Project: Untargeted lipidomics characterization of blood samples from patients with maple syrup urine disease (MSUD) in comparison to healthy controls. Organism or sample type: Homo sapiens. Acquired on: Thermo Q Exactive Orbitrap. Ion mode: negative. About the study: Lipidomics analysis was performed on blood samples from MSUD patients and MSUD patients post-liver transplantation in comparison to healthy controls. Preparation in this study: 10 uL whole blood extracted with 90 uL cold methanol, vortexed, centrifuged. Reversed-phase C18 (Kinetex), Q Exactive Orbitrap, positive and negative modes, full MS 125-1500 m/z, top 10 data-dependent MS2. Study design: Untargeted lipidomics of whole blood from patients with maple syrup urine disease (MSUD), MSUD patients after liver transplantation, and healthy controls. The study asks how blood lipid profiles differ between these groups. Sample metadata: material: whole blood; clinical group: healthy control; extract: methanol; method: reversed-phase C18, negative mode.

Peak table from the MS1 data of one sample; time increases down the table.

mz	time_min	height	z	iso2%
373.011	4.73	1.5e4	-	-
258.985	4.73	1.3e4	-	-
171.014	4.73	1.1e4	-	-
283.029	4.74	1.1e5	1	12
143.990	4.74	7.4e4	-	-
398.982	4.74	5.3e4	-	-
238.969	4.74	5.3e4	-	-
381.010	4.74	3.8e4	-	-
318.974	4.74	3.6e4	-	-
127.000	4.74	3.1e4	-	-
362.982	4.74	2.9e4	-	-
343.995	4.74	2.9e4	-	-
480.986	4.74	2.4e4	-	-
475.175	4.74	2.1e4	-	-
157.035	4.74	2.0e4	-	-
215.005	4.74	1.8e4	-	-
144.027	4.74	1.8e4	-	-
299.044	4.74	1.4e4	-	-
444.985	4.74	1.4e4	-	-
167.032	4.74	1.1e4	-	-
245.067	4.74	1.1e4	-	-
223.020	4.74	2.8e5	1	-
305.024	4.74	2.4e5	1	-
387.027	4.74	1.6e5	1	-
171.027	4.74	7.6e4	-	-
305.060	4.74	5.4e4	-	-
137.026	4.74	5.1e4	-	-
345.016	4.74	5.0e4	-	-
347.004	4.74	4.9e4	-	-
320.998	4.74	4.9e4	-	-
325.017	4.74	3.7e4	-	-
263.013	4.74	3.6e4	-	-
172.957	4.74	3.1e4	-	-
154.946	4.74	2.8e4	-	-
298.923	4.74	2.2e4	-	-
387.063	4.74	2.1e4	-	-
407.021	4.74	2.1e4	-	-
291.008	4.74	1.9e4	-	-
427.019	4.74	1.9e4	-	-
400.978	4.74	1.8e4	-	-
378.956	4.74	1.7e4	-	-
369.984	4.74	1.7e4	-	-
368.986	4.74	1.5e4	-	-
348.999	4.74	1.5e4	-	-
778.576	4.74	1.4e4	-	-
311.118	4.74	1.1e4	-	-
253.107	4.74	1.1e4	-	-
157.993	4.74	1.0e4	-	-
185.043	4.74	9.1e3	-	-
329.289	4.75	2.1e5	1	-
159.975	4.75	1.1e5	-	-
282.949	4.75	6.5e4	-	-
348.001	4.75	5.1e4	-	-
156.980	4.75	4.7e4	-	-
238.892	4.75	4.0e4	-	-
181.009	4.75	3.9e4	-	-
178.962	4.75	3.2e4	-	-
176.983	4.75	2.7e4	-	-
260.874	4.75	2.1e4	-	-
364.952	4.75	1.9e4	-	-
728.561	4.75	1.5e4	-	-
216.096	4.75	1.1e4	-	-
240.059	4.75	9.3e3	-	-
161.099	4.76	6.5e4	-	-
247.082	4.76	1.7e4	-	-
217.071	4.76	1.5e4	-	-
717.528	4.76	1.4e4	-	-
142.943	4.76	8.5e3	-	-
203.092	4.77	5.5e4	-	-
131.034	4.77	2.9e4	-	-
161.081	4.77	2.1e4	-	-
285.208	4.77	1.3e4	-	-
215.056	4.77	1.1e4	-	-
845.611	4.77	8.8e3	-	-
133.049	4.77	8.1e3	-	-
165.018	4.78	5.2e4	-	-
198.897	4.78	3.5e4	-	-
196.901	4.78	2.8e4	-	-
219.087	4.78	2.4e4	-	-
189.076	4.78	2.2e4	-	-
175.060	4.78	1.7e4	-	-
203.056	4.78	1.7e4	-	-
189.040	4.78	1.2e4	-	-
205.071	4.78	1.2e4	-	-
471.263	4.79	2.3e4	2	-
139.022	4.79	1.7e4	-	-
461.117	4.79	1.1e4	-	-
315.254	4.79	9.5e3	-	-
191.055	4.79	9.1e3	-	-
767.543	4.79	8.2e3	-	-
177.076	4.79	8.0e3	-	-
164.034	4.79	5.5e3	-	-
482.255	4.79	6.5e4	2	-
276.875	4.79	2.8e4	-	-
470.255	4.79	2.1e4	-	-
1366.345	4.79	1.4e4	-	-
840.573	4.79	1.1e4	-	-
496.270	4.79	9.2e3	-	-
458.254	4.79	8.4e3	-	-
255.247	4.80	2.0e4	-	-
